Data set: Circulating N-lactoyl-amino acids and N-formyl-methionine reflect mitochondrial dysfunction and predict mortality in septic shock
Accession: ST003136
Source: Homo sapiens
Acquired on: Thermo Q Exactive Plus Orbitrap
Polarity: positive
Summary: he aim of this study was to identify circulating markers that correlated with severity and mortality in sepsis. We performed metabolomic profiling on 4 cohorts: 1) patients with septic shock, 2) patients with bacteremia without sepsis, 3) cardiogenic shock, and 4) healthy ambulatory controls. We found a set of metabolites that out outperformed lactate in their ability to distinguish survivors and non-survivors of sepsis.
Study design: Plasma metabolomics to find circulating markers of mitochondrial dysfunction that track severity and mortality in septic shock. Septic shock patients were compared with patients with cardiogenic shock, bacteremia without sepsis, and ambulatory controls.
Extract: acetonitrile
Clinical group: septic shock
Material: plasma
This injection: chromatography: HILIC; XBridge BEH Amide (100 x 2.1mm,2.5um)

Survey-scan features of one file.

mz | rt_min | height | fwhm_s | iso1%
268.975 | 5.88 | 1.0e6 | 15 | -
350.979 | 5.88 | 1.0e6 | 32 | -
652.014 | 5.88 | 9.4e5 | 5 | -
207.014 | 5.88 | 7.8e5 | 5 | -
269.027 | 5.88 | 7.7e5 | 10 | -
432.974 | 5.88 | 7.4e5 | 18 | -
896.503 | 5.88 | 5.0e5 | 10 | -
828.000 | 5.88 | 4.1e5 | 5 | 63
135.003 | 5.88 | 3.0e5 | 23 | -
415.959 | 5.88 | 2.8e5 | 29 | -
569.493 | 5.88 | 2.3e5 | 14 | -
625.017 | 5.90 | 1.4e6 | 5 | -
461.011 | 5.90 | 1.3e6 | 5 | -
269.018 | 5.90 | 1.2e6 | 22 | -
84.044 | 5.90 | 1.2e6 | 5 | -
867.985 | 5.90 | 1.2e6 | 18 | -
152.032 | 5.90 | 1.2e6 | 5 | -
707.019 | 5.90 | 1.1e6 | 5 | -
570.012 | 5.90 | 9.5e5 | 5 | -
529.010 | 5.90 | 9.2e5 | 5 | -
611.014 | 5.90 | 9.1e5 | 6 | -
543.014 | 5.90 | 9.0e5 | 5 | -
581.993 | 5.90 | 8.9e5 | 5 | 50
499.989 | 5.90 | 8.7e5 | 6 | -
847.064 | 5.90 | 7.4e5 | 5 | -
826.481 | 5.90 | 7.0e5 | 17 | -
789.022 | 5.90 | 6.9e5 | 5 | -
486.488 | 5.90 | 6.5e5 | 15 | -
441.094 | 5.90 | 6.5e5 | 5 | -
540.991 | 5.90 | 6.2e5 | 5 | -
511.971 | 5.90 | 5.5e5 | 5 | -
734.018 | 5.90 | 5.4e5 | 5 | -
268.854 | 5.90 | 5.3e5 | 6 | -
377.028 | 5.90 | 4.8e5 | 5 | -
745.998 | 5.90 | 4.5e5 | 5 | -
459.031 | 5.90 | 4.3e5 | 5 | -
253.015 | 5.90 | 4.0e5 | 6 | -
488.009 | 5.90 | 3.9e5 | 6 | -
786.988 | 5.90 | 3.7e5 | 24 | -
351.030 | 5.90 | 3.6e5 | 17 | -
664.998 | 5.90 | 3.2e5 | 14 | -
551.953 | 5.90 | 2.1e5 | 8 | -
721.018 | 5.90 | 1.7e5 | 9 | -
634.974 | 5.92 | 4.6e5 | 6 | -
990.488 | 5.92 | 2.3e5 | 13 | -
364.047 | 5.94 | 7.7e5 | 5 | -
282.044 | 5.94 | 7.6e5 | 8 | -
104.981 | 5.94 | 6.5e5 | 22 | -
105.007 | 5.94 | 5.8e5 | 8 | -
269.050 | 5.94 | 4.5e5 | 16 | -
251.983 | 5.94 | 4.5e5 | 21 | -
268.953 | 5.94 | 4.4e5 | 16 | -
838.963 | 5.94 | 3.9e5 | 15 | -
446.050 | 5.94 | 3.6e5 | 7 | -
104.976 | 5.94 | 3.2e5 | 33 | -
269.062 | 5.94 | 2.5e5 | 17 | -
314.020 | 5.96 | 1.4e6 | 6 | -
399.033 | 5.96 | 1.3e6 | 6 | -
340.991 | 5.96 | 9.8e5 | 7 | -
232.017 | 5.96 | 8.8e5 | 7 | -
104.956 | 5.96 | 7.9e5 | 7 | -
587.001 | 5.96 | 5.2e5 | 5 | -
434.984 | 5.96 | 4.9e5 | 16 | -
610.055 | 5.96 | 4.4e5 | 9 | -
504.997 | 5.96 | 4.4e5 | 7 | -
560.030 | 5.96 | 4.4e5 | 7 | -
419.983 | 5.96 | 4.0e5 | 5 | -
669.003 | 5.96 | 3.5e5 | 5 | -
528.053 | 5.96 | 3.2e5 | 16 | -
109.060 | 5.98 | 1.5e6 | 7 | -
481.036 | 5.98 | 1.1e6 | 7 | -
563.039 | 5.98 | 8.9e5 | 5 | -
257.009 | 5.98 | 7.0e5 | 6 | -
645.041 | 5.98 | 6.4e5 | 5 | -
422.994 | 5.98 | 6.2e5 | 5 | -
396.023 | 5.98 | 5.4e5 | 6 | -
268.849 | 5.98 | 5.3e5 | 13 | -
106.050 | 5.98 | 5.2e5 | 7 | -
478.026 | 5.98 | 5.2e5 | 5 | -
337.981 | 5.98 | 5.2e5 | 5 | -
423.034 | 5.98 | 4.1e5 | 8 | -
751.007 | 5.98 | 3.4e5 | 5 | -
110.071 | 5.98 | 3.2e5 | 10 | -
633.007 | 5.98 | 2.9e5 | 5 | -
521.983 | 5.98 | 2.8e5 | 5 | -
727.044 | 5.98 | 2.7e5 | 5 | -
175.006 | 5.98 | 2.6e5 | 6 | -
364.992 | 5.98 | 2.1e5 | 5 | -
296.066 | 6.00 | 1.2e6 | 5 | -
341.031 | 6.00 | 8.3e5 | 7 | -
259.028 | 6.00 | 8.0e5 | 6 | -
155.043 | 6.00 | 7.9e5 | 6 | -
105.005 | 6.00 | 6.5e5 | 15 | -
133.061 | 6.00 | 6.1e5 | 7 | -
587.040 | 6.00 | 2.8e5 | 6 | -
187.023 | 6.00 | 2.8e5 | 25 | -
199.006 | 6.00 | 2.1e5 | 6 | -
574.965 | 6.00 | 2.0e5 | 8 | -
128.970 | 6.00 | 2.0e5 | 13 | -
414.109 | 6.02 | 4.9e5 | 6 | -
332.106 | 6.02 | 4.8e5 | 6 | -
292.976 | 6.02 | 4.0e5 | 9 | -
564.909 | 6.02 | 3.9e5 | 24 | -
281.009 | 6.02 | 2.8e5 | 6 | -
104.999 | 6.04 | 5.3e5 | 18 | -
239.014 | 6.04 | 5.2e5 | 6 | -
217.082 | 6.04 | 5.2e5 | 3 | -
109.026 | 6.04 | 5.1e5 | 5 | -
269.046 | 6.04 | 3.8e5 | 24 | -
698.417 | 6.04 | 3.6e5 | 21 | -
739.417 | 6.06 | 2.9e5 | 18 | -
278.944 | 6.06 | 2.6e5 | 33 | -
253.999 | 6.08 | 1.3e6 | 8 | -
542.018 | 6.08 | 4.9e5 | 5 | -
844.880 | 6.08 | 3.0e5 | 16 | -
870.938 | 6.08 | 2.7e5 | 18 | -
926.884 | 6.08 | 2.6e5 | 15 | -
680.874 | 6.08 | 2.1e5 | 7 | -
730.893 | 6.08 | 1.8e5 | 8 | -
176.103 | 6.10 | 1.4e6 | 6 | -
302.070 | 6.10 | 1.3e6 | 5 | -
378.012 | 6.10 | 9.7e5 | 5 | -
159.076 | 6.10 | 8.2e5 | 5 | -
548.079 | 6.10 | 7.8e5 | 5 | -
504.888 | 6.10 | 6.7e5 | 16 | -
460.015 | 6.10 | 6.4e5 | 5 | -
460.924 | 6.10 | 6.2e5 | 14 | -
336.001 | 6.10 | 6.0e5 | 5 | -
466.076 | 6.10 | 5.9e5 | 7 | -
709.895 | 6.10 | 5.5e5 | 18 | -
630.082 | 6.10 | 5.4e5 | 8 | -
251.952 | 6.10 | 5.0e5 | 32 | -
483.977 | 6.10 | 3.4e5 | 5 | -
296.918 | 6.10 | 2.9e5 | 31 | -
212.972 | 6.10 | 2.6e5 | 34 | -
408.034 | 6.10 | 2.4e5 | 5 | -
938.862 | 6.10 | 2.2e5 | 8 | -
534.411 | 6.10 | 2.2e5 | 18 | -
651.853 | 6.10 | 1.8e5 | 9 | -
171.149 | 6.10 | 1.5e5 | 8 | -
365.105 | 6.11 | 1.2e6 | 10 | -
264.119 | 6.11 | 1.2e6 | 6 | -
182.115 | 6.11 | 1.0e6 | 6 | -
574.910 | 6.11 | 9.8e5 | 20 | -
586.891 | 6.11 | 9.7e5 | 20 | -
750.897 | 6.11 | 9.5e5 | 21 | -
492.907 | 6.11 | 8.6e5 | 18 | 30
294.939 | 6.11 | 6.9e5 | 29 | -
422.885 | 6.11 | 5.3e5 | 9 | -
914.903 | 6.11 | 5.3e5 | 23 | -
624.930 | 6.11 | 5.3e5 | 22 | -
542.927 | 6.11 | 5.3e5 | 14 | -
967.886 | 6.11 | 4.3e5 | 13 | -
378.921 | 6.11 | 3.5e5 | 24 | -
463.887 | 6.11 | 2.9e5 | 17 | -
639.873 | 6.11 | 2.8e5 | 9 | -
598.872 | 6.11 | 2.6e5 | 7 | -
340.882 | 6.11 | 2.6e5 | 8 | -
451.906 | 6.11 | 2.6e5 | 18 | -
721.877 | 6.11 | 2.1e5 | 9 | -
615.912 | 6.13 | 8.5e5 | 15 | -
438.916 | 6.13 | 8.1e5 | 24 | -
520.920 | 6.13 | 7.9e5 | 22 | -
482.906 | 6.13 | 3.5e5 | 18 | -
885.882 | 6.13 | 3.2e5 | 11 | -
616.413 | 6.13 | 3.0e5 | 14 | -
106.972 | 6.13 | 2.9e5 | 28 | -
400.903 | 6.13 | 2.6e5 | 20 | -
186.967 | 6.13 | 2.5e5 | 13 | -
738.917 | 6.15 | 1.1e6 | 16 | -
668.894 | 6.15 | 1.1e6 | 20 | -
656.914 | 6.15 | 1.1e6 | 18 | -
518.966 | 6.15 | 1.0e6 | 31 | -
87.977 | 6.15 | 9.3e5 | 36 | -
768.439 | 6.15 | 5.6e5 | 23 | -
873.901 | 6.15 | 4.9e5 | 8 | -
674.956 | 6.15 | 4.8e5 | 26 | -
932.445 | 6.15 | 4.7e5 | 30 | -
810.917 | 6.15 | 4.7e5 | 22 | -
791.898 | 6.15 | 4.4e5 | 14 | -
955.905 | 6.15 | 4.4e5 | 10 | -
627.892 | 6.15 | 3.8e5 | 22 | -
356.913 | 6.15 | 3.7e5 | 25 | -
996.906 | 6.15 | 3.6e5 | 14 | -
706.933 | 6.15 | 3.3e5 | 30 | -
862.422 | 6.15 | 3.2e5 | 26 | -
648.891 | 6.15 | 2.4e5 | 14 | -
766.928 | 6.15 | 2.4e5 | 15 | -
436.963 | 6.15 | 2.4e5 | 15 | -
538.946 | 6.15 | 2.2e5 | 10 | -
610.853 | 6.15 | 2.0e5 | 9 | -
849.940 | 6.17 | 1.4e6 | 23 | 16
972.945 | 6.17 | 1.2e6 | 9 | -
832.900 | 6.17 | 1.1e6 | 20 | 17
931.944 | 6.17 | 1.1e6 | 9 | 20
551.451 | 6.17 | 1.0e6 | 13 | -
786.955 | 6.17 | 1.0e6 | 16 | -
128.949 | 6.17 | 1.0e6 | 25 | -
228.022 | 6.17 | 9.7e5 | 34 | -
510.449 | 6.17 | 9.5e5 | 26 | -
